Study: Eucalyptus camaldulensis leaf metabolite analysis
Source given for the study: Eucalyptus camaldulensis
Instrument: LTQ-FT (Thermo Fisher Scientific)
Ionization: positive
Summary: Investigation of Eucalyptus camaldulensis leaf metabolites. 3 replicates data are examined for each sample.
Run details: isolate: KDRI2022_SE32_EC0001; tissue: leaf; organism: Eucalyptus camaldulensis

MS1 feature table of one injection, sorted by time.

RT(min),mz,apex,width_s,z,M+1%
22.79,719.348,1.1e5,8,1,29
22.81,355.103,8.4e5,5,-,-
22.81,371.168,4.3e5,12,1,18
22.81,743.205,2.5e5,11,1,35
22.81,376.039,1.6e5,12,-,-
22.81,765.188,9.5e4,11,1,25
22.88,355.103,1.1e6,8,1,18
22.88,355.094,2.7e5,11,1,8
22.95,377.179,8.5e4,17,1,18
23.16,371.168,1.5e5,13,1,18
23.26,458.135,1.1e5,7,1,8
23.30,376.040,1.1e5,6,-,-
23.33,457.132,7.0e5,13,-,-
23.33,452.177,3.4e5,13,1,25
23.33,435.150,1.8e5,10,1,17
23.33,457.118,1.4e5,13,1,14
23.35,376.038,1.4e5,11,-,-
23.48,378.037,1.4e5,7,-,-
23.54,378.036,1.7e5,32,-,-
23.63,355.137,1.2e5,14,1,15
23.66,376.039,1.5e5,19,-,-
23.71,235.181,8.4e4,7,-,-
23.77,361.147,2.3e5,5,-,-
23.77,526.250,1.8e5,14,1,28
23.77,531.206,1.7e5,12,1,27
23.85,869.365,8.4e4,11,1,36
23.88,356.193,3.7e5,6,1,2
23.90,694.351,2.8e5,11,1,36
23.92,361.147,7.0e5,10,1,14
23.92,699.306,4.3e5,11,1,23
23.92,356.192,4.0e5,13,1,17
23.92,361.138,1.3e5,13,1,14
23.92,677.324,8.6e4,11,1,35
23.92,527.218,8.1e4,10,-,-
23.92,356.183,8.0e4,13,-,-
23.92,699.272,7.8e4,11,1,22
23.99,501.195,1.2e5,10,1,23
23.99,496.240,1.0e5,10,1,20
24.02,356.193,1.8e5,4,-,-
24.02,376.040,1.5e5,6,-,-
24.02,715.244,1.3e5,9,1,32
24.10,235.181,1.2e5,107,1,16
24.16,376.038,1.5e5,22,-,-
24.16,378.036,1.5e5,46,-,-
24.16,728.173,1.0e5,12,2,75
24.19,731.181,7.7e5,16,1,32
24.22,355.103,1.6e6,14,1,17
24.22,377.085,3.6e5,18,1,16
24.22,355.094,3.3e5,16,1,15
24.22,372.129,2.6e5,20,1,14
24.22,726.226,2.1e5,16,1,35
24.22,731.144,1.7e5,16,1,31
24.22,551.124,1.2e5,16,2,50
24.22,731.168,1.1e5,16,1,33
24.22,1085.278,1.0e5,14,1,44
24.39,369.152,8.3e4,4,-,-
24.42,397.111,1.2e5,13,1,18
24.45,771.234,1.5e5,10,1,29
24.45,375.129,1.0e5,10,1,17
24.45,392.156,8.8e4,10,1,15
24.48,364.197,1.6e5,13,1,14
24.51,369.152,1.6e5,13,1,23
24.61,420.187,2.3e5,12,1,16
24.61,425.142,1.6e5,12,1,13
24.61,376.038,1.4e5,24,-,-
24.69,235.181,1.0e5,11,-,-
25.17,406.209,5.7e5,6,1,2
25.17,376.039,2.2e5,40,1,20
25.17,235.181,1.4e5,37,1,18
25.17,511.143,9.6e4,22,-,-
25.19,799.339,2.0e5,7,1,33
25.19,794.384,1.9e5,7,1,45
25.19,506.188,9.5e4,19,1,23
25.22,411.163,6.3e5,9,-,-
25.22,406.207,6.1e5,9,1,17
25.22,406.196,1.1e5,10,1,17
25.22,411.151,1.0e5,10,1,16
25.34,273.097,2.0e5,15,1,15
25.37,235.181,9.8e4,6,-,-
25.55,369.152,1.7e5,11,1,22
25.55,364.197,1.3e5,11,1,16
25.55,347.170,1.1e5,11,1,19
25.55,715.316,8.1e4,8,-,-
25.58,828.425,8.2e4,10,1,46
25.61,833.381,1.5e5,10,1,42
25.61,376.039,1.4e5,34,1,20
25.64,465.234,8.0e5,12,1,30
25.64,487.216,6.9e5,14,1,21
25.64,482.260,6.5e5,12,1,19
25.64,951.443,2.6e5,12,1,42
25.64,465.218,1.3e5,12,1,25
25.64,946.488,1.1e5,12,1,52
25.64,487.199,9.9e4,14,1,20
25.64,484.207,8.3e4,14,2,56
25.67,841.313,2.0e5,12,1,57
25.67,836.358,9.8e4,12,1,43
25.71,372.129,9.2e4,16,1,13
25.88,235.181,1.2e5,21,1,18
25.94,235.181,9.9e4,7,1,22
26.02,387.202,1.5e6,13,1,12
26.02,409.184,5.2e5,16,1,21
26.02,471.148,4.7e5,13,1,22
26.02,795.380,4.2e5,13,1,43
26.02,466.193,3.3e5,9,1,19
26.02,404.229,2.5e5,15,1,17
26.02,790.424,2.3e5,8,1,44
26.02,773.397,2.2e5,8,1,51
26.02,387.191,2.1e5,13,1,6
26.02,535.203,2.0e5,9,1,18
26.02,857.344,1.3e5,9,1,35
26.02,449.166,1.2e5,9,1,19
26.12,378.036,1.5e5,28,-,-
26.12,400.218,1.2e5,9,1,18
26.12,405.174,1.0e5,13,-,-
26.29,235.181,1.2e5,23,-,-
26.40,303.142,1.0e5,11,1,18
26.43,1257.405,1.9e5,13,1,67
26.43,370.171,1.8e5,15,1,17
26.43,375.126,1.5e5,9,1,17
26.43,353.145,1.3e5,9,1,21
26.43,347.170,9.3e4,15,-,-
26.43,1274.433,8.6e4,11,1,55
26.46,466.236,1.4e5,8,1,16
26.50,465.234,1.2e6,12,1,30
26.50,487.220,4.1e5,8,1,12
26.50,370.174,2.7e5,8,1,11
26.50,376.041,2.5e5,8,1,14
26.50,375.129,2.5e5,8,1,11
26.50,482.265,2.2e5,8,1,16
26.50,347.173,1.6e5,10,-,-
26.50,839.357,1.4e5,10,1,23
26.50,235.182,1.4e5,14,-,-
26.50,610.292,1.2e5,12,-,-
26.50,834.402,1.1e5,10,1,31
26.50,369.155,9.0e4,11,1,37
26.53,465.241,8.4e4,14,-,-
26.53,833.381,8.3e4,12,-,-
26.56,487.215,2.7e5,14,1,18
26.56,482.260,1.7e5,14,1,20
26.56,951.443,1.5e5,8,1,43
26.56,465.218,1.1e5,12,1,22
26.56,946.488,1.0e5,12,1,47
26.59,376.038,1.6e5,16,1,21
26.70,235.181,1.3e5,22,-,-
26.70,457.169,1.2e5,12,1,13
26.89,331.173,1.2e5,20,1,13
26.89,482.260,9.0e4,13,-,-
26.89,309.191,8.2e4,18,1,14
27.07,235.181,1.4e5,43,1,17
27.07,527.175,9.2e4,11,1,21
27.07,810.919,9.0e4,103,2,51
27.07,522.219,8.8e4,11,-,-
27.31,443.189,9.5e4,9,1,16
27.46,563.211,9.2e4,13,1,21
27.55,378.037,1.3e5,8,1,18
27.65,609.282,2.7e5,621,1,43
27.65,376.040,1.6e5,8,1,26
27.65,235.181,1.1e5,19,-,-
27.69,355.103,2.1e5,12,1,19
27.69,684.350,2.0e5,13,2,79
27.69,518.257,1.7e5,15,2,39
27.69,501.195,1.1e5,12,-,-
27.69,496.240,9.2e4,12,-,-
27.72,374.218,1.8e5,13,1,20
27.72,665.376,9.9e4,13,1,25
27.72,1016.535,8.7e4,13,2,128
27.75,850.442,1.9e5,13,2,86
27.75,333.191,1.0e5,9,-,-
27.83,839.278,1.2e5,14,1,42
27.83,856.305,9.9e4,16,1,42
27.91,523.179,2.3e5,11,1,33
27.91,518.224,1.9e5,11,1,22
27.94,449.200,7.8e4,10,-,-
28.01,434.203,1.5e5,13,1,15
28.04,390.140,2.1e5,7,1,13
28.07,373.113,1.7e5,10,1,20
28.07,767.202,9.4e4,11,1,43
28.09,395.095,2.5e5,13,1,15
28.09,609.144,1.1e5,12,1,41
28.09,604.188,9.5e4,10,1,41
28.09,587.162,8.0e4,10,1,23
28.15,235.181,1.2e5,30,-,-
28.18,376.038,1.7e5,77,1,21
28.21,421.150,8.4e4,11,1,27
28.28,563.211,2.1e5,18,1,22
28.28,558.255,1.4e5,17,1,36
28.65,615.227,8.3e4,11,1,21
28.71,376.038,1.4e5,10,-,-
28.74,355.173,8.6e4,21,1,19
28.85,671.220,3.5e5,12,1,29
28.85,688.246,2.0e5,12,1,29
28.85,693.202,1.2e5,10,1,32
28.97,450.198,1.1e5,12,1,19
29.10,347.168,4.1e5,13,1,2
29.10,342.213,2.0e5,12,1,12
29.10,350.218,9.9e4,22,1,19
29.10,347.159,8.9e4,13,1,18
29.19,383.134,2.4e5,13,1,17
29.19,378.037,1.4e5,5,-,-
29.31,404.156,2.2e5,12,1,19
29.31,409.111,1.5e5,12,1,12
29.31,369.118,9.1e4,12,1,21
29.39,235.181,1.1e5,6,-,-
29.46,507.114,4.2e5,12,1,29
29.46,578.245,9.5e4,11,1,26
29.46,563.174,7.9e4,14,1,21
29.46,583.201,7.8e4,12,1,22
29.51,549.219,7.7e4,12,1,30
29.54,559.203,1.3e5,14,1,18
29.54,671.219,8.1e4,12,1,29
29.57,482.260,1.1e5,11,1,20
29.59,508.203,2.3e5,13,1,21
29.59,513.158,1.7e5,11,1,23
29.59,457.205,1.5e5,11,1,19
29.59,235.181,1.2e5,8,-,-
29.59,491.177,1.0e5,10,1,23
29.62,378.036,1.7e5,31,1,16
29.62,376.038,1.5e5,20,1,25
29.78,378.036,1.4e5,9,-,-
29.81,376.038,1.5e5,23,-,-
29.98,527.141,9.8e4,12,1,20
30.02,539.213,1.3e5,11,1,28
30.02,499.182,8.4e4,13,1,25
30.06,521.164,1.6e5,13,1,19
30.06,516.208,1.5e5,13,1,23
30.12,235.181,1.1e5,7,-,-
30.31,611.162,8.0e4,9,1,35
30.34,376.038,1.6e5,20,1,22
30.34,235.181,1.4e5,19,1,20
30.34,810.417,9.4e4,80,-,-
30.37,617.115,1.2e5,10,1,27
30.42,488.219,1.9e5,6,-,-
30.44,378.037,1.5e5,6,-,-
30.46,503.250,8.3e4,11,1,31
30.48,487.216,1.5e6,13,1,20
30.48,482.260,1.3e6,11,1,21
30.48,465.234,3.5e5,11,1,29
30.48,487.199,2.5e5,13,1,19
30.48,482.244,1.9e5,11,1,18
30.48,951.444,1.2e5,8,1,34
30.48,946.488,9.6e4,8,1,41
30.51,441.246,1.6e5,13,1,18
30.51,436.291,9.7e4,11,1,24
30.51,900.519,8.8e4,8,1,38
30.51,501.234,8.7e4,13,1,27
30.53,376.038,1.5e5,9,-,-
30.60,235.181,1.2e5,8,1,20
30.65,657.110,1.7e5,11,1,30
30.70,376.038,1.5e5,11,-,-
30.70,235.181,1.2e5,6,1,21
30.87,427.194,2.1e5,11,1,22
30.87,405.212,9.6e4,11,1,14
30.91,422.239,1.2e5,11,1,27
31.12,487.216,1.7e5,12,1,18
31.28,391.194,2.2e5,11,1,20
31.34,362.181,1.4e5,8,1,16
31.37,581.151,4.2e5,10,1,18
31.37,603.133,1.1e5,10,1,26
31.41,482.260,4.4e5,12,1,20
31.41,367.137,2.2e5,13,1,19
31.44,487.216,3.5e5,15,1,21
31.44,465.234,9.6e4,12,1,36
31.47,507.114,1.6e5,10,1,23
31.49,235.181,1.1e5,10,-,-
31.52,461.202,7.9e4,11,-,-
31.59,378.036,1.7e5,39,-,-
31.67,393.116,2.2e5,9,1,20
31.67,479.083,2.0e5,10,1,23
31.67,376.040,1.5e5,6,-,-
31.71,388.161,3.5e5,16,1,14
31.76,886.337,1.1e5,10,1,47
31.79,516.208,3.0e5,11,1,26
31.79,521.164,2.6e5,11,1,19
31.79,657.110,1.4e5,11,1,36
31.79,891.292,1.3e5,9,1,40
31.79,1019.340,1.2e5,10,1,57
31.79,347.170,9.9e4,10,-,-
31.79,1014.385,7.8e4,10,1,49
31.86,811.302,1.0e5,10,1,36
31.93,419.192,1.2e6,13,1,20
31.93,859.359,2.6e5,13,1,49
31.93,419.179,2.1e5,8,1,20
31.93,376.038,1.7e5,20,-,-
31.93,419.198,1.5e5,13,1,24
31.93,436.205,1.2e5,15,1,21
31.93,436.225,9.2e4,11,1,20
31.96,436.218,6.1e5,13,1,25
31.96,441.174,4.1e5,15,1,19
31.96,467.153,1.1e5,19,1,20
32.00,485.202,8.4e5,11,1,25
32.00,991.381,2.5e5,11,1,47
32.00,969.399,2.1e5,9,1,46
32.00,986.426,2.0e5,9,1,55
32.00,502.229,1.9e5,11,1,19
32.00,419.182,1.7e5,18,1,24
32.00,925.370,1.2e5,13,1,33
32.00,485.186,1.2e5,11,1,28
32.00,507.184,1.0e5,13,1,27
32.00,333.082,8.7e4,11,-,-
32.12,235.181,1.6e5,49,1,15
32.15,659.126,3.3e5,10,1,22
32.24,601.120,6.3e5,11,1,27
32.24,623.102,2.3e5,11,1,18
32.24,378.036,2.0e5,48,1,15
32.24,618.146,1.5e5,11,1,31
32.24,601.095,9.6e4,11,1,25
32.28,441.174,3.7e5,14,1,19
32.31,419.192,9.3e5,14,1,19
32.31,397.150,5.1e5,12,1,11
32.31,436.218,3.3e5,14,1,27
32.31,419.179,1.5e5,14,1,11
32.31,397.139,1.0e5,12,1,15
32.34,859.359,2.6e5,12,1,48
32.34,854.404,1.7e5,14,1,45
32.34,419.198,1.2e5,14,1,22
32.48,480.245,8.5e4,13,1,22
32.48,485.200,8.1e4,13,1,20
32.55,658.199,2.2e5,15,1,32
32.55,663.154,1.6e5,15,1,31
32.55,641.172,1.5e5,15,1,28
32.58,378.037,1.6e5,8,-,-
32.78,355.173,4.5e5,15,1,16
32.78,350.218,2.8e5,10,1,17
32.78,376.039,1.7e5,20,1,21
32.78,371.207,1.7e5,12,1,21
32.78,725.374,1.1e5,10,1,42
32.78,355.164,9.8e4,15,1,17
32.81,687.358,1.5e5,10,1,35
32.85,350.219,2.1e5,8,1,22
32.92,235.181,1.1e5,7,-,-
33.05,397.150,2.2e6,10,1,18
33.05,397.139,5.2e5,11,1,17
33.05,583.165,1.5e5,9,1,20
33.05,376.038,1.5e5,11,-,-
33.12,398.153,4.4e5,6,1,10
33.12,548.271,3.1e5,9,1,20
33.12,397.155,2.9e5,10,1,3
33.12,376.038,1.7e5,41,-,-
33.12,570.253,1.3e5,9,1,30
33.20,969.400,9.3e4,10,1,37
33.20,507.184,7.8e4,17,-,-
33.23,485.203,6.0e5,13,1,27
33.23,502.229,3.1e5,13,1,21
33.23,991.381,1.1e5,11,1,50
33.23,485.186,8.6e4,13,1,28
33.23,986.426,7.8e4,12,1,55
33.33,471.221,7.6e5,12,1,29
33.33,466.265,2.5e5,12,1,22
33.33,471.205,1.3e5,12,1,29
33.33,449.239,1.0e5,12,1,27
33.49,521.164,2.0e5,15,1,22
33.52,481.171,2.4e5,13,1,27
33.52,516.208,1.7e5,15,1,21
33.52,235.181,1.5e5,19,1,20
33.52,997.358,1.4e5,9,1,48
33.52,1019.340,1.4e5,11,1,53
33.52,1014.384,1.0e5,11,1,47
33.56,659.125,1.2e5,13,1,20
33.65,428.250,1.1e5,8,1,13
33.65,235.181,9.9e4,7,-,-
33.67,388.161,2.1e5,13,-,-
33.67,433.205,1.1e5,11,1,19
33.67,556.240,1.1e5,11,1,28
33.67,393.116,1.1e5,13,-,-
33.67,539.213,1.0e5,11,1,35
33.67,561.195,9.8e4,11,1,22
33.67,435.093,8.8e4,11,-,-
33.67,534.292,8.7e4,16,1,25
33.77,235.181,1.2e5,6,1,19
33.79,427.195,9.3e4,7,1,27
33.83,399.129,3.4e5,10,1,17
33.83,578.209,1.7e5,10,1,29
33.83,373.223,1.5e5,12,1,20
33.83,583.164,1.4e5,9,1,15
33.86,395.204,9.4e4,12,1,12
33.88,453.174,8.7e4,12,1,20
33.91,448.218,1.0e5,12,1,19
33.94,235.181,1.3e5,6,1,21
33.96,385.186,2.5e5,9,1,14
33.96,521.202,9.4e4,5,1,22
34.06,463.088,7.3e5,7,1,24
34.06,485.070,2.1e5,9,1,30
34.06,376.038,1.8e5,25,-,-
34.06,235.181,1.6e5,33,-,-
34.06,449.108,1.0e5,9,1,22
34.06,463.073,9.6e4,9,1,18
34.22,511.179,2.4e5,8,1,26
34.48,413.145,1.6e5,9,1,22
34.51,592.225,1.4e5,9,1,28
34.51,235.181,1.4e5,8,-,-
34.55,378.036,1.6e5,21,-,-
34.60,495.184,7.9e5,6,1,42
34.62,490.228,3.4e5,5,1,44
34.65,967.381,2.5e5,8,1,45
34.65,311.149,1.3e5,8,1,15
34.65,1022.447,8.2e4,8,-,-
34.68,533.224,8.5e5,8,1,17
34.68,473.202,5.6e5,8,1,21
34.68,555.206,4.8e5,10,1,23
34.68,550.251,2.1e5,8,1,22
